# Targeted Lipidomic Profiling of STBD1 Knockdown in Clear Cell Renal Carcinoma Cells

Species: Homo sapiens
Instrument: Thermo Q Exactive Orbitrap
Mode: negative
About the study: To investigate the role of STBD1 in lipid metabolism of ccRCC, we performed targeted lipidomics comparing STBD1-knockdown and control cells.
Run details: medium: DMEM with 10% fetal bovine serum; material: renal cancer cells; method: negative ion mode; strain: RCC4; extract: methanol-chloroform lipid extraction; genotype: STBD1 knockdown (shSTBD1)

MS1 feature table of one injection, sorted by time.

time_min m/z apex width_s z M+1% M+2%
14.41 756.6650 2.7e4 7 1 70 -
14.41 673.8760 2.5e4 26 - - -
14.41 860.8483 2.3e4 41 - - -
14.41 851.7888 2.0e4 56 - - -
14.41 1025.7935 1.6e4 7 - - -
14.41 532.8669 1.5e4 30 - - -
14.41 352.9115 1.4e4 97 - - -
14.41 930.7182 1.3e4 21 - - -
14.41 464.8793 1.2e4 26 - - -
14.44 530.8681 1.4e4 13 - - -
14.44 632.8098 1.3e4 30 - - -
14.47 740.6791 4.2e4 7 1 40 -
14.47 574.8496 1.5e4 97 - - -
14.50 562.8241 1.4e4 157 - - -
14.52 725.6425 9.9e4 8 1 52 -
14.52 822.6301 5.9e4 8 - - -
14.52 742.5736 3.9e4 8 - - -
14.52 842.6661 3.4e4 8 - - -
14.52 770.6896 2.1e4 7 - - -
14.52 1012.7735 1.8e4 7 - - -
14.52 1006.7852 1.4e4 18 - - -
14.55 728.6339 2.8e4 7 - - -
14.55 760.6601 2.8e4 7 - - -
14.55 738.6630 2.6e4 7 - - -
14.55 798.8082 1.2e4 34 - - -
14.61 556.8781 1.4e4 44 - - -
14.61 1008.7996 1.3e4 10 - - -
14.66 669.6204 5.2e4 7 - - -
14.72 243.9530 3.8e4 133 - - -
14.72 698.7997 1.4e4 66 - - -
14.77 1039.7960 3.8e4 11 1 72 33
14.77 1013.7806 2.3e4 11 - - -
14.80 789.7249 6.0e4 7 - - -
14.80 799.7527 5.6e4 7 1 61 -
14.80 918.7175 4.3e4 18 1 58 24
14.80 988.7750 2.9e4 10 - - -
14.80 727.6582 2.9e4 8 - - -
14.80 1014.7865 2.6e4 13 1 55 -
14.80 970.7488 2.3e4 20 - - -
14.80 1422.9531 1.5e4 23 - - -
14.80 259.8164 1.3e4 18 - - -
14.80 307.8519 1.2e4 67 - - -
14.80 496.8334 1.2e4 59 - - -
14.83 710.6680 7.4e4 10 - - -
14.83 700.6389 6.2e4 7 1 51 40
14.83 248.9865 2.7e4 28 - - -
14.83 1012.7211 2.5e4 18 1 63 -
14.83 938.7586 2.1e4 8 1 65 -
14.83 1080.7081 1.6e4 18 - - -
14.85 680.6572 6.9e4 7 - - -
14.85 670.6287 6.2e4 7 - - -
14.85 697.6476 2.5e4 7 - - -
14.85 802.4853 1.3e4 66 - - -
14.85 986.7043 1.2e4 10 - - -
14.88 944.7334 1.0e5 20 1 55 -
14.88 766.7856 1.3e4 31 - - -
14.91 924.6682 5.2e4 10 1 48 -
14.91 992.6543 3.6e4 7 - - -
14.91 784.7041 3.6e4 7 - - -
14.91 672.8598 2.1e4 88 - - -
14.91 844.8027 1.6e4 69 - - -
14.91 438.8745 1.5e4 98 - - -
14.91 741.4697 1.2e4 124 - - -
14.91 227.8941 1.2e4 61 - - -
14.91 583.8856 1.2e4 15 - - -
14.93 836.6451 1.1e5 7 1 73 -
14.93 758.5869 9.6e4 7 1 58 -
14.93 756.5884 8.5e4 7 1 50 -
14.93 805.5807 1.5e4 33 - - -
14.93 494.8185 1.2e4 31 - - -
15.02 375.8783 1.4e4 105 - - -
15.02 556.8754 1.2e4 46 - - -
15.05 716.8422 1.9e4 100 - - -
15.05 1365.9743 1.3e4 39 - - -
15.07 982.7854 5.1e4 7 1 73 -
15.07 226.9624 1.3e4 46 - - -
15.10 1008.8006 3.6e4 8 1 64 -
15.10 1371.9338 3.3e4 12 1 93 32
15.10 370.8867 1.9e4 56 - - -
15.10 1393.9138 1.5e4 16 1 63 -
15.10 497.8478 1.3e4 54 - - -
15.13 764.7715 1.6e4 69 - - -
15.15 1397.9504 5.6e4 13 1 115 48
15.15 1419.9335 2.5e4 11 1 84 56
15.15 585.8309 1.6e4 76 - - -
15.15 1488.9231 1.5e4 11 - - -
15.15 731.8343 1.4e4 69 - - -
15.15 208.0976 1.3e4 34 - - -
15.18 785.6992 2.4e4 7 1 63 -
15.18 741.8633 1.4e4 26 - - -
15.18 763.5768 1.2e4 48 1 78 -
15.21 1423.9650 1.1e5 11 1 85 46
15.21 768.7094 5.5e4 8 - - -
15.21 1445.9482 3.6e4 11 1 101 -
15.21 1513.9341 1.9e4 8 1 67 -
15.21 784.8302 1.5e4 21 - - -
15.24 1041.8111 2.4e4 8 1 67 -
15.24 579.8727 1.3e4 84 - - -
15.24 869.7126 1.2e4 30 - - -
15.26 1540.9520 1.3e4 13 - - -
15.29 1449.9768 9.2e4 24 1 85 54
15.29 1471.9629 3.9e4 10 1 95 -
15.29 1385.9489 1.7e4 10 - - -
15.29 226.9660 1.2e4 24 - - -
15.29 420.8977 1.2e4 82 - - -
15.32 550.7803 1.3e4 28 - - -
15.32 1465.9701 1.3e4 54 - - -
15.35 1411.9660 3.0e4 11 1 87 41
15.35 840.7903 1.8e4 88 - - -
15.35 458.8677 1.4e4 95 - - -
15.37 325.8624 2.0e4 90 - - -
15.37 715.4535 1.4e4 112 - - -
15.40 966.7901 4.1e4 5 1 49 -
15.40 1437.9804 2.8e4 10 1 92 64
15.43 820.7394 2.6e4 7 - - -
15.43 529.8692 1.3e4 37 - - -
15.46 673.4818 3.9e4 250 1 47 -
15.46 1395.9303 2.3e4 8 - - -
15.48 1421.9467 7.4e4 11 1 81 -
15.48 1373.9489 4.8e4 13 1 80 49
15.48 1557.9265 1.5e4 10 - - -
15.51 1583.9381 3.1e4 8 1 66 -
15.51 1479.9040 1.4e4 11 - - -
15.51 272.2314 1.4e4 80 - - -
15.51 356.8464 1.3e4 69 - - -
15.51 249.9641 1.2e4 105 - - -
15.54 1447.9628 1.4e5 9 1 100 -
15.54 1515.9505 4.8e4 11 1 73 46
15.54 946.7477 2.6e4 16 - - -
15.54 972.7642 2.3e4 23 - - -
15.54 1505.9217 2.0e4 10 1 108 -
15.54 1651.9254 1.8e4 10 - - -
15.54 365.8878 1.4e4 23 - - -
15.54 1573.9063 1.4e4 8 1 104 -
15.54 253.1446 1.3e4 37 - - -
15.56 1010.8156 4.4e4 5 1 50 -
15.56 1532.9374 2.6e4 11 - - -
15.56 1489.9332 2.6e4 13 1 97 -
15.56 1090.8866 2.5e4 7 - - -
15.56 1600.9257 2.1e4 11 1 44 -
15.56 225.1493 1.6e4 185 - - -
15.56 1611.9616 1.4e4 7 - - -
15.56 1677.9417 1.4e4 8 - - -
15.56 1599.9215 1.3e4 10 - - -
15.56 488.8855 1.3e4 49 - - -
15.56 343.2492 1.2e4 18 - - -
15.59 1473.9777 1.3e5 11 1 94 51
15.59 1541.9644 4.4e4 10 1 70 -
15.59 1609.9528 2.2e4 10 - - -
15.59 506.8619 1.4e4 102 - - -
15.61 248.9855 3.2e4 36 - - -
15.64 1479.0134 7.7e4 18 - - -
15.64 1435.9619 2.2e4 13 1 125 -
15.64 1387.9649 1.7e4 11 1 89 -
15.67 1413.9813 6.8e4 11 1 109 43
15.67 1499.9937 3.4e4 11 1 91 -
15.67 762.7735 1.5e4 61 - - -
15.67 299.0023 1.4e4 178 - - -
15.70 1439.9966 8.6e4 8 1 99 40
15.70 1461.9795 3.5e4 8 1 79 48
15.70 340.2365 1.5e4 32 - - -
15.73 786.7120 3.7e4 7 - - -
15.73 1529.9635 1.6e4 7 - - -
15.73 227.1650 1.6e4 32 - - -
15.75 240.8707 1.5e4 82 - - -
15.75 209.8334 1.4e4 54 - - -
15.75 457.3176 1.3e4 55 - - -
15.75 919.7111 1.3e4 13 - - -
15.78 1375.9632 5.4e4 10 1 73 36
15.78 211.0972 2.1e4 83 - - -
15.78 562.1492 1.7e4 86 - - -
15.78 237.8709 1.4e4 15 - - -
15.78 554.1173 1.3e4 23 - - -
15.81 1517.9662 8.9e4 8 1 81 34
15.81 1423.9624 8.4e4 10 1 67 -
15.81 1507.9353 3.7e4 13 1 91 85
15.81 1491.9504 3.1e4 8 1 62 -
15.81 216.7803 2.5e4 67 - - -
15.81 493.2422 2.0e4 60 - - -
15.81 1653.9409 2.0e4 10 - - -
15.81 1559.9437 2.0e4 15 1 77 -
15.81 1397.9476 1.9e4 13 1 108 -
15.81 212.7853 1.7e4 39 - - -
15.81 489.2780 1.3e4 38 - - -
15.81 284.1739 1.2e4 32 - - -
15.81 263.8526 1.2e4 11 - - -
15.81 289.9320 1.2e4 33 - - -
15.83 219.8451 1.1e5 201 - - -
15.83 1543.9813 6.5e4 10 1 85 -
15.83 805.6235 6.4e4 23 1 64 24
15.83 1585.9530 3.7e4 10 1 95 -
15.83 315.8336 3.3e4 106 - - -
15.83 317.8305 3.2e4 42 - - -
15.83 1533.9507 2.9e4 13 1 112 105
15.83 214.7828 2.5e4 55 - - -
15.83 1576.9235 2.3e4 11 1 93 -
15.83 1602.9396 2.2e4 7 - - -
15.83 229.1080 2.1e4 15 - - -
15.83 328.1688 1.9e4 77 - - -
15.83 314.2421 1.5e4 37 - - -
15.83 254.9167 1.3e4 67 - - -
15.83 405.2681 1.2e4 44 - - -
15.83 299.9609 1.2e4 33 - - -
15.83 287.2228 1.2e4 32 - - -
15.86 795.5952 4.2e4 8 1 46 -
15.86 1611.9683 4.1e4 7 1 95 45
15.86 265.8509 3.6e4 36 - - -
15.86 279.8568 3.2e4 113 - - -
15.86 241.1807 2.5e4 23 - - -
15.86 243.1964 2.4e4 54 - - -
15.86 307.8979 1.4e4 44 - - -
15.86 283.2281 1.4e4 230 - - -
15.86 443.3012 1.4e4 15 - - -
15.86 257.1394 1.3e4 121 - - -
15.86 329.2336 1.2e4 28 - - -
15.86 206.0819 1.2e4 15 - - -
15.89 1502.0111 2.5e4 15 1 63 -
15.89 503.1406 1.3e4 26 - - -
15.89 514.1636 1.2e4 36 - - -
15.91 1082.8733 8.1e4 7 1 52 34
15.91 1481.0303 5.5e4 10 - - -
15.91 341.2334 4.4e4 51 - - -
15.91 248.9857 3.1e4 42 - - -
15.94 1092.9022 1.1e5 8 1 79 -
15.94 1118.9176 9.4e4 7 1 79 -
15.94 1108.8870 4.6e4 5 1 108 66
15.94 1463.9932 3.2e4 10 1 100 -
15.94 1415.9946 2.9e4 13 1 84 -
15.94 309.2074 1.5e4 102 - - -
15.94 297.2072 1.4e4 29 - - -
15.94 1389.9811 1.3e4 8 - - -
15.94 255.1238 1.2e4 83 - - -
15.97 1442.0115 8.8e4 10 1 86 40
15.97 271.1916 3.2e4 315 - - -
15.97 1437.9785 1.4e4 11 1 102 -
16.00 1468.0255 2.2e4 15 1 87 -
16.02 200.9396 1.7e4 32 - - -
16.05 251.0923 1.5e4 134 - - -
16.05 554.1172 1.3e4 16 - - -
16.08 1478.0087 1.4e5 11 1 94 53
16.08 1451.9929 1.3e5 11 1 69 -
16.08 1425.9775 1.2e5 10 1 85 -
16.08 221.8422 8.3e4 203 - - -
16.08 1377.9806 4.7e4 8 1 65 -
16.08 1493.9662 4.3e4 8 1 99 -
16.08 1519.9809 3.0e4 11 1 98 -
16.08 1510.9539 2.4e4 5 1 67 -
16.08 743.4847 1.5e4 116 - - -
16.08 1483.9370 1.3e4 8 1 109 69
16.08 281.2124 1.3e4 36 - - -
16.10 1545.9954 5.5e4 10 1 71 40
16.10 502.1381 4.9e4 78 - - -
16.10 824.7703 4.6e4 8 - - -
16.10 1094.9164 3.8e4 8 - - -
16.10 1536.9693 3.1e4 8 1 82 63
16.10 1482.0393 3.1e4 10 1 52 -
16.10 1613.9844 3.0e4 8 1 73 -
16.10 491.3597 2.4e4 264 - - -
16.10 1561.9544 2.0e4 15 1 100 -
16.10 1587.9692 1.9e4 8 1 73 -
16.10 1604.9562 1.6e4 8 1 82 -
16.10 212.9105 1.5e4 44 - - -
16.10 354.9143 1.5e4 13 - - -
16.10 1400.9669 1.3e4 16 - - -
16.10 258.7739 1.3e4 31 - - -
16.10 285.1707 1.2e4 21 - - -
16.13 223.8391 1.9e4 151 - - -
16.13 275.8796 1.6e4 116 - - -
16.13 730.8186 1.3e4 20 - - -
16.16 566.9023 1.3e4 49 - - -
16.18 647.4665 5.3e4 232 - - -
16.18 1418.0127 2.3e4 11 1 87 -
16.18 1445.0303 2.1e4 8 1 51 -
16.18 762.7738 1.6e4 7 - - -
16.18 850.8194 1.5e4 8 - - -
16.18 764.7712 1.4e4 18 - - -
16.21 449.8556 1.8e4 52 - - -
16.21 457.3174 1.2e4 31 - - -
16.27 1094.9173 9.1e4 8 1 70 -
16.27 248.9864 3.3e4 28 - - -
16.27 362.1671 2.4e4 10 - - -
16.27 299.2230 2.3e4 28 - - -
16.27 231.8710 2.3e4 24 - - -
16.27 327.2178 1.6e4 20 - - -
16.27 332.9221 1.4e4 12 - - -
16.27 317.9656 1.2e4 52 - - -
16.27 226.9660 1.2e4 24 - - -
16.29 1120.9334 6.9e4 6 1 90 31
16.29 201.1492 2.2e4 275 - - -
16.29 402.8852 1.8e4 41 - - -
16.29 345.1919 1.7e4 107 - - -
16.29 438.8741 1.5e4 37 - - -
16.29 209.0817 1.4e4 21 - - -
16.29 230.9556 1.3e4 41 - - -
16.32 1459.0441 6.5e4 10 1 48 -
16.32 394.8535 1.2e4 8 - - -
16.35 1432.0267 1.3e5 10 1 72 39
16.35 570.8372 5.2e4 29 - - -
16.35 1481.0305 2.6e4 8 - - -
16.35 1521.9976 1.9e4 10 1 81 -
16.35 1484.0535 1.3e4 18 1 83 -
16.38 580.8663 4.0e4 20 - - -
16.38 860.8478 2.0e4 29 - - -
16.38 575.8636 2.0e4 114 - - -
16.38 830.7615 1.6e4 19 - - -
16.40 422.8368 2.9e4 29 - - -
16.40 776.8142 1.4e4 21 - - -
16.40 786.8434 1.3e4 24 - - -
16.40 842.7871 1.3e4 10 - - -
16.43 594.8431 1.9e4 70 - - -
16.43 552.1206 1.5e4 15 - - -
16.43 672.8592 1.4e4 39 - - -
16.43 754.7421 1.4e4 25 - - -
16.43 574.8495 1.3e4 33 - - -
16.46 706.8125 2.8e4 44 - - -
16.46 696.7833 2.5e4 18 - - -
16.46 850.8192 2.0e4 13 - - -
16.46 381.8681 1.6e4 32 - - -
16.46 730.8186 1.3e4 13 - - -
16.46 653.8178 1.2e4 24 - - -
16.48 1132.8677 3.7e4 6 - - -
16.48 762.7736 1.6e4 26 - - -
16.48 506.8615 1.4e4 89 - - -
16.48 562.8049 1.3e4 24 - - -
16.48 240.8706 1.3e4 16 - - -
16.51 636.8278 6.8e4 18 - - -
16.51 714.8441 5.4e4 18 - - -
16.51 704.8149 4.5e4 18 - - -
16.51 628.7963 3.5e4 16 - - -
16.51 772.8026 3.1e4 39 - - -
16.51 648.8540 2.8e4 28 - - -
16.51 616.7701 1.9e4 49 - - -
16.51 494.8362 1.7e4 155 - - -
16.51 579.8720 1.6e4 26 - - -
16.51 764.7706 1.6e4 26 - - -
16.51 315.8777 1.4e4 37 - - -
16.51 918.8057 1.4e4 15 - - -
16.54 1134.8816 3.3e4 13 1 76 -
16.54 498.9145 1.2e4 8 - - -
16.57 1108.8674 4.6e4 6 1 64 36
16.57 414.8048 1.7e4 36 - - -
16.57 237.1083 1.5e4 16 - - -
16.57 280.8269 1.4e4 23 - - -
16.57 383.8652 1.4e4 34 - - -
16.59 381.2802 5.0e4 205 - - -
16.59 1460.0585 3.4e4 10 1 96 53
16.59 378.1535 3.2e4 10 - - -
16.59 1465.9711 1.7e4 52 - - -
16.59 370.8866 1.6e4 100 - - -
16.59 522.1955 1.4e4 16 - - -
16.59 741.4693 1.4e4 13 - - -
16.59 253.1446 1.4e4 214 - - -
16.59 222.1576 1.4e4 35 - - -
16.59 309.1712 1.3e4 116 - - -
16.62 375.8781 1.8e4 26 - - -
16.62 232.9145 1.8e4 55 - - -
16.64 307.9228 1.4e4 96 - - -
16.64 522.9148 1.4e4 36 - - -
16.67 578.8695 1.3e5 281 - - -
16.67 323.9094 3.3e4 39 - - -
16.67 626.7988 3.1e4 14 - - -
16.67 268.8010 1.4e4 26 - - -
16.67 266.8047 1.2e4 6 - - -
16.70 500.8531 9.0e4 29 - - -
16.70 646.8568 8.7e4 10 - - -
16.70 432.8655 8.1e4 42 - - -
16.70 568.8404 7.3e4 29 - - -
16.70 502.8499 5.6e4 31 - - -
16.70 638.8251 3.7e4 11 - - -
16.70 558.8114 3.4e4 29 - - -
16.70 550.7801 2.4e4 8 - - -
16.70 482.7922 2.3e4 18 - - -
16.70 686.7543 2.3e4 8 - - -
16.70 774.7999 2.1e4 8 - - -
16.70 618.7674 2.1e4 11 - - -
16.70 283.2644 2.1e4 40 - - -
16.70 517.8429 2.0e4 27 - - -
16.70 585.8307 1.9e4 8 - - -
16.70 673.8756 1.8e4 24 - - -
16.70 480.7953 1.8e4 26 - - -
16.70 497.8475 1.4e4 71 - - -
16.70 643.8507 1.4e4 26 - - -
16.70 608.7386 1.3e4 15 - - -
16.70 565.8347 1.3e4 47 - - -
16.70 312.8849 1.3e4 22 - - -
16.70 494.8185 1.2e4 26 - - -
16.73 434.8623 5.9e4 40 - - -
16.73 492.8213 3.9e4 32 - - -
16.73 560.8087 3.7e4 8 - - -
16.73 595.8596 2.3e4 54 - - -
16.75 675.4974 5.8e4 195 1 44 -
16.75 877.6637 3.6e4 11 1 83 36
16.75 1160.8981 2.5e4 6 1 84 -
16.75 375.9102 1.4e4 127 - - -
16.75 329.2336 1.2e4 40 - - -
16.78 377.2731 5.3e4 37 - - -
16.78 958.8804 2.4e4 5 - - -
16.78 1162.9129 2.4e4 8 1 72 -
16.78 306.9378 2.2e4 174 - - -
16.78 226.9657 2.0e4 6 - - -
